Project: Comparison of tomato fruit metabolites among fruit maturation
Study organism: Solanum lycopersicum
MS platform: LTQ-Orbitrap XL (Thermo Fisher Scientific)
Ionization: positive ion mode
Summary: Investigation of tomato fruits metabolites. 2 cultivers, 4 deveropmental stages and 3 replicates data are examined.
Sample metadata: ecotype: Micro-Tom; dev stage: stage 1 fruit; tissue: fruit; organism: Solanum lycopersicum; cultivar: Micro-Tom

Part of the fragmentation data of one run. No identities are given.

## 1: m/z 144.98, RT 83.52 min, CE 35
mz[144.67]=100

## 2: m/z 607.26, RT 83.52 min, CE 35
mz[396.12]=1,
mz[607.02]=100

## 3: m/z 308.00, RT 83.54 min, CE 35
mz[265.78]=3,
mz[307.70]=100

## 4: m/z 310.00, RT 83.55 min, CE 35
mz[267.77]=3,
mz[309.74]=100

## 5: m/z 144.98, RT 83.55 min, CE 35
mz[121.92]=1,
mz[144.70]=100

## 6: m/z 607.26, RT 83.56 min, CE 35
mz[593.11]=1,
mz[607.03]=100

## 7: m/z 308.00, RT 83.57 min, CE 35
mz[265.77]=3,
mz[307.75]=100

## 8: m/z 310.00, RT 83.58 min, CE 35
mz[267.67]=3,
mz[281.82]=1,
mz[309.69]=100

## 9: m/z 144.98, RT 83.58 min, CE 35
mz[144.62]=100

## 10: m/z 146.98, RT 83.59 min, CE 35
mz[146.66]=100

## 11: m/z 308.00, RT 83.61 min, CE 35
mz[243.82]=1,
mz[265.74]=3,
mz[266.82]=1,
mz[279.79]=1,
mz[280.92]=1,
mz[289.92]=1,
mz[290.90]=1,
mz[307.66]=100

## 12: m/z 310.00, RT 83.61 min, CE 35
mz[267.61]=3,
mz[309.69]=100
